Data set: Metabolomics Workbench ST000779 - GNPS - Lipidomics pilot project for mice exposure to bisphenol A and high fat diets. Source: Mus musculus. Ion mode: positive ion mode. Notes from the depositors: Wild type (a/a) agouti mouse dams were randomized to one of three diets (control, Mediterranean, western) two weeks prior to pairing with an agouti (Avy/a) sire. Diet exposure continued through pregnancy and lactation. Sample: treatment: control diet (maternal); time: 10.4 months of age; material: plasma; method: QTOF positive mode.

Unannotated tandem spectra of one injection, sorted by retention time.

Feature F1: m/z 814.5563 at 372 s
m/z = 184.074 526.356 673.519 783.574 784.579 802.523 802.592
Abund = 10 3 18 100 17 4 8

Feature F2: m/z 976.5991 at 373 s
m/z = 184.073 782.570 832.587 880.541 976.599
Abund = 15 100 23 16 26

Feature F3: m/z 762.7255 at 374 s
m/z = 184.074 185.077 186.078 187.082 759.576
Abund = 100 29 14 3 24

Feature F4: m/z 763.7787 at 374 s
m/z = 184.074 185.077 186.078 187.082 188.085 759.577 760.155 761.181 761.581
Abund = 100 45 53 14 4 11 4 4 19

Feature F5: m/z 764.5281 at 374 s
m/z = 579.535 623.503 762.583 764.535
Abund = 100 62 24 95

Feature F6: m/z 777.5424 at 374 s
m/z = 478.330 502.331 575.502 579.537 623.504 762.588 763.587 764.534
Abund = 4 5 3 100 64 6 4 55

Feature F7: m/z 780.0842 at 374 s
m/z = 146.982 184.074 419.258 478.334 502.330 575.504 579.536 597.484 623.505 721.477 737.471 758.580 759.570 762.579 763.587 764.534 777.547
Abund = 5 6 3 15 21 16 100 24 67 32 3 5 7 7 4 53 4

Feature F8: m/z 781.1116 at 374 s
m/z = 146.982 184.077 478.336 479.330 502.332 575.501 576.509 579.534 597.485 598.492 623.503 721.479 722.483 758.572 759.576 764.534 777.555 778.076 779.604
Abund = 16 7 5 3 6 21 9 31 84 33 25 100 55 7 5 24 10 6 3

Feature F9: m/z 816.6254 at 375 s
m/z = 184.074 758.570 792.591 816.623
Abund = 15 100 8 14

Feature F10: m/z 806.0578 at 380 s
m/z = 184.074 579.536 623.501 747.497 751.551 768.577
Abund = 11 100 6 7 3 3

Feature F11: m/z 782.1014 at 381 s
m/z = 184.075 599.506 740.526 746.573
Abund = 75 7 5 100

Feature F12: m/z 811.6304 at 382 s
m/z = 184.074 185.077 186.079 605.550 617.180 649.517 784.591 790.576 809.028
Abund = 66 18 11 3 16 24 6 100 4

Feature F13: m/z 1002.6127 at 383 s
m/z = 184.074 808.586 820.586 858.602 1002.617
Abund = 12 100 9 56 29

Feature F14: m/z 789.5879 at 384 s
m/z = 164.009 184.073 185.078 186.077 187.081 341.306 575.503 597.492 604.544 626.526 648.505 695.462 738.508 746.485
Abund = 7 30 11 10 5 20 57 13 3 5 36 10 100 14

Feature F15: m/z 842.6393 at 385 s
m/z = 184.073 784.586 789.522 789.603 842.638
Abund = 12 100 4 3 21

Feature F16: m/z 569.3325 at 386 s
m/z = 197.010 198.988 213.006 214.984 224.988 229.001 230.980 240.981 265.075 281.068 323.060 389.144 405.140 427.252 427.365 448.997 471.226 489.236 553.306 569.332
Abund = 4 4 6 9 4 16 3 4 4 5 5 7 4 100 4 4 5 3 9 31

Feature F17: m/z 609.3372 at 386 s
m/z = 214.981 229.001 240.983 254.961 256.978 281.070 323.064 347.149 389.145 393.035 405.141 407.154 427.254 445.024 448.993 487.218 489.230 503.246 569.332 569.442 571.313 571.344
Abund = 5 13 17 12 8 6 19 6 6 6 22 9 93 7 8 11 11 4 100 6 37 5

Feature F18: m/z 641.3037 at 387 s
m/z = 195.037 259.004 267.271 323.064 325.077 340.011 393.031 405.138 407.163 427.252 448.993 487.218 489.232 509.021 569.335 571.286 571.313 609.322 609.388 609.508 624.273 641.303
Abund = 3 4 10 4 5 4 7 7 7 62 9 20 9 9 46 3 12 67 4 10 3 100

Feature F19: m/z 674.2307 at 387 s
m/z = 195.038 267.271 323.065 339.061 393.038 427.250 448.987 487.217 505.220 569.335 571.312 609.319 614.175 616.176 641.301 641.469 674.221
Abund = 4 7 3 3 5 30 3 9 4 32 13 32 22 87 100 11 22

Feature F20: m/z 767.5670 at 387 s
m/z = 184.074 185.076 339.291 340.294 616.177 625.520 626.523 767.570
Abund = 14 2 2 2 1 3 34 100

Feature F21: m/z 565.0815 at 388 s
m/z = 184.854 195.035 311.000 329.010 353.045 371.055 565.083
Abund = 3 51 5 11 3 100 5

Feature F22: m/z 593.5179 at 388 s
m/z = 195.036 268.949 311.000 329.009 353.053 371.055 565.098 593.516
Abund = 37 6 8 15 5 100 4 20

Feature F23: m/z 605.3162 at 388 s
m/z = 117.011 195.035 217.018 268.950 310.994 329.008 347.178 353.048 371.055 403.241 411.047 428.251 565.081 575.256 575.305 593.511 593.534 603.407 605.315
Abund = 3 7 7 2 1 4 1 1 29 1 4 2 3 1 24 6 3 1 100

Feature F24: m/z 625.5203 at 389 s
m/z = 217.018 371.055 411.047 575.305 593.518 605.316 625.519
Abund = 6 13 5 35 5 100 18

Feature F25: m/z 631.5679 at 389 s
m/z = 217.018 339.291 371.053 575.306 593.509 593.545 596.514 605.316 605.559 625.520 631.565
Abund = 5 3 16 36 6 3 3 100 3 27 9

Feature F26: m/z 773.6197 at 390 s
m/z = 184.074 185.076 771.143
Abund = 100 12 5

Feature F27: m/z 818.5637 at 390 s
m/z = 184.073 635.501 759.495 760.578 796.586 806.563
Abund = 52 21 23 9 100 3

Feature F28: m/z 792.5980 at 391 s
m/z = 184.073 385.274 570.521 651.531 694.511 734.570 748.528 753.589 792.592
Abund = 25 6 3 4 5 57 15 14 100

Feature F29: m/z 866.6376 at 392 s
m/z = 184.073 647.501 771.492 772.582 808.586 830.569 866.638
Abund = 13 12 15 21 100 50 23

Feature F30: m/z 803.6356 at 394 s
m/z = 184.073 601.519 742.574
Abund = 21 22 100
